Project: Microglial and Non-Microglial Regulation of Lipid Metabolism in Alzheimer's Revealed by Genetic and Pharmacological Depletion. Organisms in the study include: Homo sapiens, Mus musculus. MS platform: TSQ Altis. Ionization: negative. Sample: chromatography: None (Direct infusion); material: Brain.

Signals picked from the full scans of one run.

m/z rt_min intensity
648.3 0.44 7.5e4
609.1 0.44 7.5e4
911.2 0.44 7.0e4
961.0 0.44 6.7e4
953.9 0.44 6.6e4
647.4 0.44 6.6e4
654.4 0.44 6.5e4
929.8 0.44 6.1e4
641.5 0.44 6.0e4
976.4 0.44 5.6e4
925.7 0.44 5.3e4
938.3 0.44 5.2e4
772.5 0.45 2.2e5
672.8 0.45 1.1e5
703.9 0.45 8.2e4
610.9 0.45 8.2e4
839.2 0.45 8.0e4
893.4 0.45 7.4e4
660.0 0.45 7.0e4
940.6 0.45 6.9e4
656.5 0.45 6.7e4
898.0 0.45 5.7e4
997.1 0.45 5.2e4
938.0 0.45 4.9e4
780.1 0.47 1.1e5
662.5 0.47 9.6e4
671.8 0.47 8.8e4
627.3 0.47 8.8e4
650.8 0.47 8.7e4
654.9 0.47 8.3e4
694.1 0.47 8.3e4
942.2 0.47 8.2e4
643.9 0.47 7.9e4
656.8 0.47 7.9e4
642.4 0.47 7.9e4
913.3 0.47 7.8e4
645.3 0.47 7.4e4
605.7 0.47 7.4e4
867.6 0.47 7.0e4
994.9 0.47 6.7e4
624.2 0.47 5.1e4
738.5 0.48 1.4e5
807.0 0.48 1.3e5
760.3 0.48 1.1e5
880.5 0.48 9.3e4
849.2 0.48 9.0e4
732.6 0.48 8.8e4
613.1 0.48 8.6e4
894.4 0.48 7.7e4
899.6 0.48 7.7e4
932.3 0.48 6.6e4
621.9 0.48 6.5e4
628.2 0.48 5.9e4
895.1 0.48 5.5e4
710.6 0.49 1.6e5
729.8 0.49 1.4e5
659.5 0.49 9.8e4
714.2 0.49 9.2e4
682.7 0.49 9.0e4
614.5 0.49 8.9e4
921.5 0.49 8.8e4
852.2 0.49 7.8e4
652.4 0.49 7.7e4
643.2 0.49 7.1e4
896.1 0.49 6.9e4
962.9 0.49 5.5e4
754.5 0.51 1.5e5
809.0 0.51 1.2e5
717.5 0.51 1.1e5
676.5 0.51 1.0e5
699.1 0.51 9.0e4
618.5 0.51 8.4e4
925.0 0.51 8.3e4
853.8 0.51 8.3e4
890.9 0.51 8.2e4
870.1 0.51 8.1e4
888.2 0.51 7.9e4
759.7 0.51 7.3e4
923.1 0.51 7.3e4
998.6 0.51 6.2e4
612.5 0.51 5.9e4
743.6 0.52 1.3e5
804.4 0.52 9.8e4
865.1 0.52 9.5e4
874.3 0.52 9.1e4
734.8 0.52 8.9e4
720.1 0.52 8.5e4
737.0 0.52 8.5e4
665.9 0.52 8.4e4
690.1 0.52 7.7e4
646.1 0.52 6.4e4
993.7 0.52 6.1e4
830.6 0.53 1.2e5
849.6 0.53 1.1e5
722.0 0.53 1.0e5
661.1 0.53 1.0e5
649.8 0.53 1.0e5
733.2 0.53 9.2e4
644.8 0.53 9.0e4
656.1 0.53 8.6e4
871.6 0.53 8.3e4
705.8 0.53 8.3e4
829.3 0.53 7.8e4
704.5 0.53 7.4e4
985.9 0.53 6.8e4
758.3 0.55 1.1e5
738.0 0.55 1.1e5
879.5 0.55 1.0e5
802.4 0.55 1.0e5
901.0 0.55 9.6e4
634.8 0.55 9.2e4
639.1 0.55 9.1e4
665.0 0.55 8.8e4
954.6 0.55 8.3e4
906.7 0.55 8.3e4
628.8 0.55 7.5e4
803.9 0.55 7.0e4
648.4 0.55 6.9e4
827.2 0.55 6.7e4
914.4 0.55 5.9e4
855.5 0.56 8.3e4
652.8 0.56 8.2e4
978.3 0.56 7.5e4
967.3 0.56 6.9e4
969.1 0.56 6.9e4
669.5 0.56 6.9e4
640.7 0.56 6.7e4
999.4 0.56 5.8e4
982.9 0.56 4.4e4
887.5 0.57 1.4e5
811.5 0.57 1.4e5
701.7 0.57 1.2e5
636.4 0.57 8.4e4
620.0 0.57 8.3e4
848.0 0.57 7.8e4
945.7 0.57 6.7e4
995.7 0.57 6.0e4
974.5 0.57 5.9e4
627.8 0.57 5.7e4
935.8 0.57 5.2e4
820.3 0.59 1.4e5
812.1 0.59 1.4e5
770.9 0.59 1.3e5
673.3 0.59 1.0e5
800.7 0.59 9.9e4
799.5 0.59 8.8e4
623.8 0.59 8.3e4
661.6 0.59 7.8e4
916.0 0.59 7.7e4
632.2 0.59 7.6e4
910.8 0.59 7.5e4
612.8 0.59 7.2e4
968.3 0.59 6.9e4
990.8 0.59 6.7e4
983.4 0.59 5.7e4
925.4 0.59 4.1e4
843.5 0.60 1.2e5
783.8 0.60 1.1e5
875.8 0.60 1.0e5
626.4 0.60 9.4e4
719.4 0.60 9.2e4
898.4 0.60 9.2e4
668.6 0.60 8.7e4
691.8 0.60 8.2e4
655.5 0.60 8.0e4
934.1 0.60 7.9e4
698.9 0.60 7.7e4
639.7 0.60 7.4e4
733.8 0.60 7.2e4
607.4 0.60 7.2e4
912.5 0.60 6.6e4
617.7 0.60 6.6e4
926.1 0.60 6.5e4
611.9 0.60 6.5e4
603.9 0.60 6.0e4
974.9 0.60 4.8e4
742.9 0.61 1.2e5
826.4 0.61 1.1e5
642.8 0.61 9.9e4
802.7 0.61 9.1e4
815.1 0.61 8.9e4
636.9 0.61 8.6e4
869.4 0.61 8.2e4
860.1 0.61 8.0e4
910.3 0.61 7.8e4
630.3 0.61 7.8e4
667.2 0.61 7.6e4
966.4 0.61 6.7e4
970.7 0.61 6.5e4
947.8 0.61 6.1e4
881.1 0.61 5.2e4
716.6 0.63 1.3e5
704.0 0.63 9.9e4
616.9 0.63 9.8e4
873.5 0.63 9.3e4
666.8 0.63 9.2e4
952.0 0.63 8.3e4
898.8 0.63 8.0e4
638.3 0.63 7.9e4
720.8 0.63 7.8e4
654.1 0.63 7.6e4
695.9 0.63 7.5e4
662.2 0.63 7.3e4
967.6 0.63 7.0e4
893.9 0.63 6.6e4
990.3 0.63 6.6e4
908.2 0.63 6.6e4
976.6 0.63 6.5e4
972.8 0.63 6.2e4
818.5 0.64 1.4e5
837.8 0.64 1.3e5
726.1 0.64 1.2e5
927.1 0.64 9.8e4
782.1 0.64 9.1e4
675.1 0.64 8.9e4
669.9 0.64 8.3e4
623.3 0.64 7.8e4
851.4 0.64 6.2e4
956.3 0.64 5.5e4
712.1 0.64 5.4e4
965.0 0.64 5.3e4
798.2 0.65 9.8e4
870.6 0.65 8.9e4
620.4 0.65 7.3e4
631.7 0.65 7.0e4
895.7 0.65 5.6e4
806.0 0.67 1.3e5
730.5 0.67 1.2e5
601.6 0.67 1.1e5
846.2 0.67 1.1e5
718.1 0.67 9.6e4
675.5 0.67 9.2e4
857.8 0.67 8.3e4
859.0 0.67 8.2e4
883.9 0.67 8.2e4
867.3 0.67 6.1e4
615.3 0.67 6.1e4
642.3 0.67 5.1e4
757.5 0.68 1.0e5
753.2 0.68 9.9e4
673.7 0.68 9.0e4
714.7 0.68 8.6e4
960.9 0.68 8.5e4
907.7 0.68 7.6e4
801.1 0.68 5.8e4
664.2 0.68 4.8e4
811.5 0.69 1.2e5
897.3 0.69 8.2e4
699.8 0.69 8.1e4
911.8 0.69 7.9e4
880.8 0.69 7.7e4
620.9 0.69 7.3e4
959.1 0.69 6.6e4
979.2 0.69 5.2e4
937.9 0.69 4.1e4
787.1 0.71 1.3e5
711.4 0.71 1.0e5
761.3 0.71 9.9e4
637.2 0.71 9.4e4
948.2 0.71 9.0e4
607.6 0.71 8.2e4
921.2 0.71 8.0e4
905.3 0.71 7.8e4
720.0 0.71 7.8e4
697.1 0.71 7.3e4
934.7 0.71 6.7e4
980.0 0.71 6.5e4
839.4 0.72 1.2e5
695.0 0.72 9.8e4
676.0 0.72 9.7e4
657.6 0.72 9.5e4
619.3 0.72 9.5e4
631.3 0.72 8.6e4
826.9 0.72 8.5e4
736.5 0.72 8.3e4
897.9 0.72 7.6e4
663.7 0.72 7.2e4
920.3 0.72 7.2e4
932.2 0.72 5.8e4
921.8 0.72 5.8e4
994.5 0.72 4.7e4
811.9 0.73 9.5e4
705.8 0.73 8.8e4
927.7 0.73 8.0e4
759.3 0.73 8.0e4
692.2 0.73 7.8e4
714.2 0.73 7.7e4
982.9 0.73 7.7e4
673.9 0.73 7.6e4
933.2 0.73 7.4e4
715.2 0.73 6.8e4
858.1 0.73 6.0e4
967.3 0.73 5.9e4
909.7 0.73 5.7e4
675.4 0.75 1.2e5
693.0 0.75 1.2e5
812.8 0.75 1.1e5
815.3 0.75 9.2e4
876.8 0.75 8.7e4
712.9 0.75 8.6e4
879.6 0.75 8.2e4
916.6 0.75 7.8e4
900.5 0.75 7.5e4
633.2 0.75 7.4e4
745.2 0.75 7.1e4
962.9 0.75 6.8e4
933.9 0.75 6.7e4
981.8 0.75 6.3e4
902.1 0.75 6.2e4
654.4 0.75 5.6e4
723.3 0.76 1.0e5
896.3 0.76 8.2e4
651.2 0.76 7.3e4
629.1 0.76 6.6e4
644.4 0.76 6.6e4
946.9 0.76 4.1e4
707.7 0.78 1.2e5
787.7 0.78 1.2e5
740.3 0.78 1.1e5
693.9 0.78 1.0e5
991.4 0.78 1.0e5
676.5 0.78 8.4e4
892.9 0.78 7.9e4
645.8 0.78 7.4e4
604.6 0.78 7.0e4
972.8 0.78 6.3e4
940.1 0.78 5.7e4
995.2 0.78 4.7e4
680.6 0.79 1.4e5
714.9 0.79 8.8e4
808.0 0.79 8.6e4
831.9 0.79 8.4e4
624.3 0.79 8.1e4
872.2 0.79 6.7e4
877.9 0.79 6.7e4
965.3 0.79 6.1e4
875.1 0.79 6.0e4
976.4 0.79 3.4e4
711.1 0.80 1.0e5
828.0 0.80 8.8e4
668.2 0.80 7.5e4
980.4 0.80 6.9e4
966.8 0.80 5.5e4
897.0 0.80 4.7e4
615.0 0.82 9.2e4
654.7 0.82 8.0e4
829.0 0.82 7.9e4
893.5 0.82 7.8e4
988.3 0.82 4.6e4
716.8 0.83 1.2e5
718.5 0.83 1.1e5
602.0 0.83 9.3e4
737.1 0.83 8.8e4
891.2 0.83 7.5e4
911.5 0.83 6.9e4
874.4 0.83 6.9e4
610.6 0.83 6.6e4
928.7 0.83 6.2e4
935.4 0.83 5.5e4
956.3 0.83 5.5e4
803.7 0.84 8.3e4
644.8 0.84 7.6e4
965.0 0.84 5.3e4
711.5 0.86 9.5e4
654.0 0.86 8.8e4
900.1 0.86 7.3e4
982.6 0.86 6.9e4
956.8 0.86 6.2e4
638.8 0.87 8.4e4
617.3 0.87 7.8e4
698.3 0.87 7.7e4
731.7 0.87 7.2e4
827.4 0.87 6.7e4
906.2 0.87 6.5e4
992.3 0.87 5.5e4
818.1 0.88 9.9e4
602.3 0.88 9.0e4
610.1 0.88 7.8e4
991.9 0.88 6.0e4
702.2 0.90 1.1e5
785.2 0.90 9.8e4
934.2 0.90 6.4e4
786.9 0.91 1.6e5
821.1 0.91 1.2e5
757.0 0.91 1.1e5
651.1 0.91 1.0e5
866.9 0.91 9.4e4
784.1 0.91 9.2e4
853.7 0.91 9.1e4
603.0 0.91 8.7e4
925.4 0.91 6.3e4
962.4 0.91 5.3e4
742.0 0.92 1.2e5
645.2 0.92 8.6e4
800.0 0.92 8.2e4
855.1 0.92 6.7e4
627.4 0.96 8.2e4
